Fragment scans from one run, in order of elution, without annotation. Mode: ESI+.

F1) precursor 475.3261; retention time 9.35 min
**DOMINANT [> 50 %]** 475.3244
**MINOR [5–20 %]** 473.3429 327.1816
**TRACE [≤ 5 %]** 473.1998 472.7616 472.2620 447.2247 417.2159 185.1483 121.0123

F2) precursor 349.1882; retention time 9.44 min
**DOMINANT [> 50 %]** 347.2571 347.1863
**MAJOR [20–50 %]** 151.0382

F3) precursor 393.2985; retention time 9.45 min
**DOMINANT [> 50 %]** 391.2083
**MAJOR [20–50 %]** 393.2974 149.0234
**MINOR [5–20 %]** 171.0175 157.0159 155.0185 153.0016 148.0387 142.9953 137.0090

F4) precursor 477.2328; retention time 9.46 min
**DOMINANT [> 50 %]** 475.3242
**MINOR [5–20 %]** 477.2312 327.1770
**TRACE [≤ 5 %]** 475.2567 474.3458 447.2167 417.2102 387.1963 275.0727 184.8877

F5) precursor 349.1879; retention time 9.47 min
**DOMINANT [> 50 %]** 349.1836
**MINOR [5–20 %]** 347.1770
**TRACE [≤ 5 %]** 235.1256 137.1334 91.0542

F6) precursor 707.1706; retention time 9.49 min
**DOMINANT [> 50 %]** 707.1679
**MINOR [5–20 %]** 355.0709
**TRACE [≤ 5 %]** 705.5220 705.4731 379.3052 372.1004 358.0683 357.0722 301.0633 225.0578

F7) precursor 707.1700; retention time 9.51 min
**DOMINANT [> 50 %]** 707.1673
**TRACE [≤ 5 %]** 373.0988 359.0260 357.0653 356.0692 355.0714 301.0584 299.0610 287.0074 223.0638

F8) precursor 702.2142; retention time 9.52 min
**DOMINANT [> 50 %]** 355.0698
**MAJOR [20–50 %]** 429.0862 371.0993 359.0278 356.0700 299.0596 285.0117 225.0442 223.0627
**MINOR [5–20 %]** 341.0169

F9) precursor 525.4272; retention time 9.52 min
**DOMINANT [> 50 %]** 525.4245 522.5626 507.4169
**MAJOR [20–50 %]** 523.5968 509.3980 508.4135
**MINOR [5–20 %]** 523.2736 440.3177 439.3154 271.1285

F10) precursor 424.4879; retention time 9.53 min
**DOMINANT [> 50 %]** 424.4876
**MINOR [5–20 %]** 242.2812 184.1320
**TRACE [≤ 5 %]** 394.3013 368.7851 365.1903 228.2686 203.0519 179.1020 138.1280

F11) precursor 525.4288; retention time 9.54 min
**DOMINANT [> 50 %]** 525.4265 523.5625 522.5894 522.5577 507.4131
**MAJOR [20–50 %]** 508.4185
**MINOR [5–20 %]** 523.2744 509.3961 271.1282 171.0152

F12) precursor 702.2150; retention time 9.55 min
**DOMINANT [> 50 %]** 355.0684
**MAJOR [20–50 %]** 429.0873 371.1001 359.0300 356.0684 299.0614 285.0106 223.0623 173.1300
**MINOR [5–20 %]** 360.0321

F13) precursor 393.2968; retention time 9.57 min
**DOMINANT [> 50 %]** 391.2069
**MAJOR [20–50 %]** 171.0146 149.0230
**MINOR [5–20 %]** 393.2948 337.1632 224.9521 177.0860 153.0021 137.0097 80.9491

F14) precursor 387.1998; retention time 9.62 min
**DOMINANT [> 50 %]** 387.1988 327.1769
**MINOR [5–20 %]** 385.2550 357.1920 328.1768 325.3354 324.3282 296.3294 185.1514 184.8890

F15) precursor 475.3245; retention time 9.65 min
**DOMINANT [> 50 %]** 475.3240
**MINOR [5–20 %]** 473.3430 447.2157 327.1733
**TRACE [≤ 5 %]** 417.2053 387.1969 363.1682 357.1877 245.0608 184.8866

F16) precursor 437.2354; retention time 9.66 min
**DOMINANT [> 50 %]** 437.2354
**MINOR [5–20 %]** 435.2115 242.2815
**TRACE [≤ 5 %]** 267.1193 223.1052 191.0671 184.8876 179.0706 150.0515 80.9476

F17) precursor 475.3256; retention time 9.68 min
**DOMINANT [> 50 %]** 475.3249
**MINOR [5–20 %]** 473.3412 447.2214 417.2138 327.1766
**TRACE [≤ 5 %]** 472.2563 357.1864 245.0603 185.1543 184.8892

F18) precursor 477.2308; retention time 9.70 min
**DOMINANT [> 50 %]** 475.3253
**MINOR [5–20 %]** 477.2303 447.2179 417.2083 387.1956 327.1767 251.0472 245.0620
**TRACE [≤ 5 %]** 357.1854 185.1539

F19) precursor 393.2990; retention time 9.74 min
**DOMINANT [> 50 %]** 391.2095
**MINOR [5–20 %]** 393.3001 351.2907 335.1797 189.0185 186.9860 155.0200 153.0041 143.0012 115.9657

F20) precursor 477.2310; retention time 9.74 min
**DOMINANT [> 50 %]** 475.3234
**MAJOR [20–50 %]** 477.2307
**MINOR [5–20 %]** 448.2256 447.2210 417.2125 387.1991 327.1751 245.0653 80.9472
**TRACE [≤ 5 %]** 418.2109

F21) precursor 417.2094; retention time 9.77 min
**DOMINANT [> 50 %]** 417.2095 387.1976 327.1759
**MAJOR [20–50 %]** 357.1855
**MINOR [5–20 %]** 415.3447 358.1907 328.1785 185.1532 184.8885 125.1308

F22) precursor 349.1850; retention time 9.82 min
**DOMINANT [> 50 %]** 349.1825
**MINOR [5–20 %]** 347.2211 347.1752 293.1328
**TRACE [≤ 5 %]** 293.1633 291.1561 263.1649 235.0909 193.0833 182.1421

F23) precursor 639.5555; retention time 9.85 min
**DOMINANT [> 50 %]** 171.0134
**MAJOR [20–50 %]** 639.5554 407.2981 391.3047 389.2892 155.0188 153.0028 137.0068
**MINOR [5–20 %]** 154.0027 121.0139

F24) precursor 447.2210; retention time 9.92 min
**DOMINANT [> 50 %]** 447.2198
**MAJOR [20–50 %]** 417.2065 387.1975 327.1747
**MINOR [5–20 %]** 445.3663 445.2764 357.1894 328.1773 215.0541 185.1532

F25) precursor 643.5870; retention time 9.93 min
**DOMINANT [> 50 %]** 391.3045 171.0134 153.0028 137.0085
**MAJOR [20–50 %]** 643.5809 173.0122 172.0134 155.0172 121.0132
**MINOR [5–20 %]** 640.5594

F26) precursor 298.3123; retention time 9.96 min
**DOMINANT [> 50 %]** 298.3109
**MINOR [5–20 %]** 280.1945 186.2248 184.8869 163.0311 158.1894 111.0429
**TRACE [≤ 5 %]** 169.0999

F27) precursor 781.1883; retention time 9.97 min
**DOMINANT [> 50 %]** 781.1849
**MINOR [5–20 %]** 373.0971 372.1012 361.0271 357.0680 356.0693 355.0689 299.0622 223.0629
**TRACE [≤ 5 %]** 300.0615

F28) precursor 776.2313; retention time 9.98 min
**DOMINANT [> 50 %]** 355.0687
**MAJOR [20–50 %]** 429.0880 371.0988 359.0280 356.0699 299.0588 223.0622
**MINOR [5–20 %]** 357.0680 341.0172 285.0079

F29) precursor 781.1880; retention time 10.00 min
**DOMINANT [> 50 %]** 781.1835
**MINOR [5–20 %]** 372.1023 361.0257 359.0287 358.0671 357.0660 356.0665 355.0681 223.0631
**TRACE [≤ 5 %]** 299.0640

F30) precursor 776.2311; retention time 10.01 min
**DOMINANT [> 50 %]** 355.0685
**MAJOR [20–50 %]** 429.0876 371.0986 359.0259 356.0692 299.0614 285.0069 223.0629
**MINOR [5–20 %]** 297.0811 225.0425

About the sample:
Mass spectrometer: maXis
Run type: pooled QC
